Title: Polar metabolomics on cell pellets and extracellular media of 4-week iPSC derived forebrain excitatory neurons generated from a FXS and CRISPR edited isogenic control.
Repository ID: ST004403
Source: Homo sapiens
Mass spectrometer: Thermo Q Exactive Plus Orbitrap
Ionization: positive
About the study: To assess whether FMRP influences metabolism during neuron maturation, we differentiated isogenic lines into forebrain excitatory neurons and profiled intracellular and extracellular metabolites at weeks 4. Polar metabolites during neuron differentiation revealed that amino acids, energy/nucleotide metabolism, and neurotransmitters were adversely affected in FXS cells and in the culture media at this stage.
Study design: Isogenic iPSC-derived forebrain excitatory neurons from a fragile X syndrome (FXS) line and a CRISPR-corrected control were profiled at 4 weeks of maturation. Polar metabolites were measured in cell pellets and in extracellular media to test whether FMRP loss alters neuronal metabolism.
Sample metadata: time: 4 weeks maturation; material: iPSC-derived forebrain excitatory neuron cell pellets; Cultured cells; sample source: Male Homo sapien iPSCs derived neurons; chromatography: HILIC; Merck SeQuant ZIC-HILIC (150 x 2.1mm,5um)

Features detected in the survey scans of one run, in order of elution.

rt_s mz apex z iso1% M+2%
715 186.912 1.2e5 - - -
715 168.069 6.4e4 - - -
715 206.067 6.1e4 - - -
715 204.923 5.7e4 - - -
715 175.144 4.6e4 - - -
715 145.986 4.4e4 - - -
717 157.170 1.6e5 - - -
717 217.950 1.2e5 - - -
717 137.984 9.1e4 - - -
717 302.966 5.0e4 - - -
717 195.088 4.9e4 - - -
717 398.265 4.7e4 - - -
717 325.903 4.1e4 - - -
717 301.932 3.6e4 - - -
717 232.170 3.6e4 - - -
717 251.200 3.6e4 - - -
718 120.973 1.3e5 - - -
718 186.944 1.2e5 - - -
718 178.059 1.1e5 - - -
718 242.907 1.1e5 - - -
718 340.884 8.8e4 - - -
718 178.036 5.3e4 - - -
718 194.154 5.1e4 - - -
720 138.068 8.0e5 - - -
720 201.973 1.7e5 - - -
720 242.999 1.1e5 - - -
720 284.889 7.3e4 - - -
720 237.164 6.3e4 - - -
720 82.014 6.0e4 - - -
720 224.164 4.2e4 - - -
720 140.021 4.0e4 - - -
721 128.954 6.1e5 - - -
721 144.927 1.8e5 - - -
721 222.921 1.4e5 - - -
721 84.056 6.3e4 - - -
721 103.076 5.3e4 - - -
721 137.094 5.2e4 - - -
721 221.017 5.1e4 - - -
721 164.070 4.9e4 - - -
721 113.060 4.4e4 - - -
721 209.190 3.6e4 - - -
722 70.066 4.7e5 - - -
722 223.955 1.7e5 - - -
722 218.984 1.6e5 - - -
722 180.904 1.2e5 - - -
722 112.112 8.7e4 - - -
722 239.932 8.2e4 - - -
722 105.034 6.2e4 - - -
722 202.886 5.8e4 - - -
722 83.050 5.4e4 - - -
724 137.064 5.3e5 - - -
724 203.007 3.3e5 - - -
724 137.054 2.5e5 - - -
724 177.102 9.5e4 - - -
724 302.196 8.6e4 - - -
724 106.052 5.9e4 - - -
725 137.123 2.7e5 - - -
725 93.057 2.0e5 - - -
725 278.881 8.7e4 - - -
725 582.272 7.4e4 - - -
725 281.939 6.8e4 - - -
725 286.958 6.4e4 - - -
725 108.045 5.9e4 - - -
725 223.169 5.1e4 - - -
725 181.031 5.1e4 - - -
727 167.082 1.2e5 - - -
727 119.061 9.0e4 - - -
727 94.046 7.7e4 - - -
727 222.122 7.6e4 - - -
727 222.110 7.0e4 - - -
727 201.160 6.2e4 - - -
727 286.310 6.1e4 - - -
727 205.004 5.8e4 - - -
727 290.269 5.1e4 - - -
727 195.138 4.7e4 - - -
728 137.081 6.1e5 - - -
728 137.061 5.5e5 1 14 -
728 89.080 3.0e5 - - -
728 137.054 2.9e5 - - -
728 137.084 2.2e5 - - -
728 133.076 1.6e5 - - -
728 124.076 1.1e5 - - -
728 121.076 6.4e4 - - -
728 84.064 5.9e4 - - -
728 236.899 5.0e4 - - -
730 167.154 6.6e4 - - -
730 279.101 5.8e4 - - -
730 103.087 5.7e4 - - -
731 198.124 1.1e5 - - -
731 106.029 9.3e4 - - -
731 453.343 7.7e4 - - -
731 400.244 7.0e4 - - -
731 89.060 7.0e4 - - -
731 160.181 6.5e4 - - -
731 197.009 5.9e4 - - -
731 244.902 5.2e4 - - -
731 185.165 4.8e4 - - -
731 302.966 4.7e4 - - -
733 139.086 2.8e5 - - -
733 166.123 6.9e4 - - -
733 280.984 6.7e4 - - -
733 173.165 6.1e4 - - -
733 212.212 5.9e4 - - -
733 168.077 5.9e4 - - -
733 92.050 5.8e4 - - -
733 102.067 5.8e4 - - -
733 203.184 4.9e4 - - -
733 261.952 4.6e4 - - -
734 160.076 4.1e5 - - -
734 137.056 2.7e5 - - -
734 137.088 2.6e5 - - -
734 137.020 2.3e5 - - -
734 137.107 7.7e4 - - -
734 255.097 7.2e4 - - -
734 237.164 7.1e4 - - -
734 215.158 5.6e4 - - -
735 347.142 1.0e5 - - -
735 278.248 8.5e4 - - -
735 309.227 7.2e4 - - -
735 208.170 7.0e4 - - -
735 487.213 6.2e4 - - -
735 82.014 6.0e4 - - -
735 198.128 5.9e4 - - -
735 122.060 5.6e4 - - -
735 224.165 5.0e4 - - -
737 139.018 6.6e5 - - -
737 93.057 1.7e5 - - -
737 284.206 4.8e4 - - -
738 70.066 4.8e5 - - -
738 165.071 8.2e4 - - -
738 161.079 8.0e4 - - -
738 81.070 7.1e4 - - -
738 313.175 5.8e4 - - -
738 314.269 5.8e4 - - -
740 325.160 3.2e5 1 15 -
740 464.004 8.6e4 - - -
740 93.045 6.7e4 - - -
740 401.050 6.6e4 - - -
740 123.092 6.5e4 - - -
740 106.053 4.9e4 - - -
741 74.061 7.7e5 - - -
741 129.102 3.6e5 - - -
741 265.112 6.9e4 - - -
741 188.129 6.4e4 - - -
741 173.092 5.2e4 - - -
741 211.108 4.4e4 - - -
743 464.018 1.2e5 - - -
743 383.217 5.8e4 - - -
743 123.081 5.4e4 - - -
744 214.099 9.1e4 - - -
744 429.036 6.6e4 - - -
744 281.164 6.3e4 - - -
744 148.060 5.3e4 - - -
744 302.196 5.2e4 - - -
744 182.093 5.1e4 - - -
744 87.100 4.6e4 - - -
744 303.202 4.5e4 - - -
744 164.070 4.0e4 - - -
746 366.041 6.2e5 1 14 -
746 360.033 5.8e5 1 12 -
746 276.071 2.5e5 - - -
746 385.073 1.8e5 - - -
746 365.105 1.8e5 - - -
746 388.022 1.7e5 - - -
746 407.055 9.7e4 - - -
746 212.165 7.4e4 - - -
746 212.085 7.2e4 - - -
746 247.178 5.5e4 - - -
746 115.070 4.1e4 - - -
747 304.066 6.3e5 1 14 -
747 70.066 4.8e5 - - -
747 665.129 2.3e5 1 35 -
747 286.056 1.9e5 - - -
747 258.061 1.3e5 - - -
747 194.045 1.3e5 - - -
747 555.146 1.1e5 - - -
747 129.055 6.6e4 - - -
747 257.153 5.2e4 - - -
747 358.234 5.1e4 - - -
747 192.175 4.1e4 - - -
747 192.106 4.1e4 - - -
748 89.098 3.1e5 - - -
748 687.111 1.8e5 - - -
748 468.182 1.8e5 - - -
748 173.129 1.4e5 - - -
748 147.107 1.3e5 - - -
748 212.055 1.1e5 - - -
748 101.108 1.1e5 - - -
748 382.015 1.0e5 - - -
748 140.038 8.9e4 - - -
748 486.000 7.9e4 - - -
748 310.216 4.6e4 - - -
748 197.123 4.3e4 - - -
748 240.050 4.2e4 - - -
750 258.110 5.3e4 - - -
750 326.280 4.7e4 - - -
750 167.093 4.0e4 - - -
751 96.081 8.8e5 - - -
751 129.102 6.2e5 1 9 -
751 191.103 5.8e5 - - -
751 136.107 5.8e5 1 8 -
751 368.221 5.7e5 1 20 -
751 148.110 1.7e5 - - -
751 212.106 7.4e4 - - -
751 267.113 6.0e4 - - -
751 280.169 5.0e4 - - -
751 217.191 4.9e4 - - -
751 174.149 4.0e4 - - -
751 200.201 3.8e4 - - -
753 358.200 7.8e5 1 15 -
753 251.135 9.8e4 - - -
753 315.188 5.8e4 - - -
753 97.065 5.2e4 - - -
753 182.118 4.8e4 - - -
753 187.144 4.3e4 - - -
753 89.073 4.1e4 - - -
753 170.081 4.0e4 - - -
753 152.057 3.4e4 - - -
754 191.077 4.8e5 - - -
754 289.041 1.1e5 - - -
754 260.072 9.6e4 - - -
754 130.081 7.0e4 - - -
754 181.097 6.3e4 - - -
754 117.139 5.9e4 - - -
754 337.170 5.7e4 - - -
754 83.050 4.5e4 - - -
754 149.096 4.3e4 - - -
754 272.185 4.2e4 - - -
754 381.079 4.2e4 - - -
756 169.095 3.4e5 - - -
756 271.143 9.7e4 - - -
756 197.129 6.7e4 - - -
756 266.079 5.9e4 - - -
756 138.103 5.1e4 - - -
756 429.279 4.4e4 - - -
756 159.076 3.8e4 - - -
756 297.242 3.6e4 - - -
757 234.077 4.4e5 - - -
757 250.051 2.6e5 - - -
757 210.109 1.2e5 - - -
757 311.035 1.1e5 - - -
757 108.056 4.5e4 - - -
757 215.094 4.2e4 - - -
757 207.051 3.4e4 - - -
757 297.041 3.3e4 - - -
759 289.053 8.6e4 - - -
759 226.086 5.2e4 - - -
759 211.108 4.4e4 - - -
759 311.023 3.5e4 - - -
760 244.098 1.6e5 - - -
760 267.059 8.1e4 - - -
760 121.076 3.9e4 - - -
760 388.181 3.6e4 - - -
761 118.087 8.3e5 - - -
761 209.075 1.5e5 - - -
761 231.069 1.4e5 - - -
761 249.067 8.2e4 - - -
761 300.892 6.8e4 - - -
761 127.062 4.3e4 - - -
761 111.044 4.3e4 - - -
761 508.003 3.3e4 - - -
763 286.958 5.2e4 - - -
763 127.050 4.9e4 - - -
763 197.017 4.2e4 - - -
763 115.076 4.0e4 - - -
763 185.184 4.0e4 - - -
763 216.159 3.8e4 - - -
764 286.310 5.3e4 - - -
764 601.286 4.1e4 - - -
764 196.126 2.7e4 - - -
766 262.907 1.4e5 - - -
766 167.154 5.4e4 - - -
766 300.984 4.3e4 - - -
766 209.154 4.2e4 - - -
766 195.113 3.6e4 - - -
767 714.641 6.6e4 - - -
767 714.726 5.7e4 - - -
767 209.139 3.7e4 - - -
767 150.027 3.4e4 - - -
767 167.090 3.0e4 - - -
769 96.081 7.3e5 - - -
769 239.932 4.4e4 - - -
769 244.033 4.3e4 - - -
769 354.036 3.6e4 - - -
770 173.165 7.2e4 - - -
772 104.107 7.7e5 - - -
772 175.110 2.0e5 - - -
772 175.108 8.0e4 - - -
772 308.091 6.8e4 - - -
772 228.171 5.7e4 - - -
772 216.123 4.6e4 - - -
772 340.268 4.4e4 - - -
772 127.123 4.2e4 - - -
773 74.061 6.3e5 - - -
773 284.206 5.2e4 - - -
773 84.064 4.8e4 - - -
773 284.889 4.7e4 - - -
773 115.070 4.3e4 - - -
773 244.903 4.0e4 - - -
773 226.936 3.8e4 - - -
773 209.165 3.7e4 - - -
773 168.113 3.2e4 - - -
775 164.082 6.6e4 - - -
775 175.091 5.0e4 - - -
775 145.934 4.8e4 - - -
775 300.217 3.8e4 - - -
776 182.136 9.2e4 - - -
776 175.096 6.4e4 - - -
776 175.144 5.7e4 - - -
776 117.091 5.2e4 - - -
776 187.144 4.7e4 - - -
776 238.180 4.6e4 - - -
776 168.066 4.6e4 - - -
776 232.170 4.2e4 - - -
776 153.077 4.2e4 - - -
776 170.081 3.8e4 - - -
776 225.123 3.4e4 - - -
777 70.066 5.4e5 - - -
777 396.227 1.9e5 1 22 -
777 167.118 5.4e4 - - -
777 133.101 5.3e4 - - -
777 162.113 4.8e4 - - -
777 134.074 2.8e4 - - -
779 74.061 6.7e5 - - -
779 158.093 5.6e5 - - -
779 180.136 2.9e5 - - -
779 392.226 6.8e4 - - -
779 197.129 6.5e4 - - -
779 135.115 5.1e4 - - -
779 133.086 4.6e4 - - -
780 176.116 8.3e5 1 8 -
780 96.081 7.1e5 - - -
780 237.081 1.1e5 - - -
780 295.078 8.3e4 - - -
780 371.212 6.2e4 - - -
780 254.092 5.6e4 - - -
780 222.110 4.4e4 - - -
780 192.175 4.3e4 - - -
780 373.055 3.4e4 - - -
782 238.115 1.7e5 - - -
782 317.060 1.6e5 - - -
782 179.090 9.9e4 - - -
782 175.131 8.9e4 - - -
782 339.042 6.5e4 - - -
782 277.073 6.3e4 - - -
782 276.074 5.8e4 - - -
782 131.129 5.1e4 - - -
782 225.129 4.9e4 - - -
782 183.113 4.7e4 - - -
782 83.050 4.5e4 - - -
782 166.123 4.2e4 - - -
782 393.194 3.8e4 - - -
783 86.097 5.9e5 - - -
783 386.207 5.4e5 1 13 -
783 219.109 4.2e5 - - -
783 206.190 3.8e4 - - -
785 130.098 4.9e5 - - -
785 219.083 3.9e5 - - -
785 175.129 1.4e5 - - -
785 203.121 1.2e5 - - -
785 175.135 1.1e5 - - -
785 349.230 9.4e4 - - -
785 213.075 8.8e4 - - -
785 317.047 8.0e4 - - -
785 241.065 7.1e4 - - -
785 175.098 6.8e4 - - -
785 429.279 5.6e4 - - -
785 123.117 4.3e4 - - -
785 140.021 4.0e4 - - -
786 157.109 9.2e4 - - -
786 235.057 6.1e4 - - -
786 127.062 4.6e4 - - -
786 171.138 4.4e4 - - -
786 313.176 4.4e4 - - -
786 225.103 4.3e4 - - -
788 175.112 3.7e5 - - -
788 198.104 7.8e4 - - -
788 259.075 6.4e4 - - -
788 175.045 5.5e4 - - -
788 84.064 5.4e4 - - -
788 311.269 5.3e4 - - -
788 160.181 5.1e4 - - -
788 127.123 4.6e4 - - -
789 114.103 5.9e4 - - -
789 114.105 4.7e4 - - -
789 200.237 4.6e4 - - -
789 170.081 4.3e4 - - -
789 388.181 3.9e4 - - -
789 135.117 3.8e4 - - -
791 221.017 5.5e4 - - -
791 230.125 5.3e4 - - -
791 175.195 5.1e4 - - -
791 159.100 4.6e4 - - -
791 297.242 4.1e4 - - -
792 326.280 5.0e4 - - -
792 87.100 5.0e4 - - -
792 209.154 4.3e4 - - -
793 106.053 4.9e4 - - -
793 284.207 4.6e4 - - -
793 164.107 4.2e4 - - -
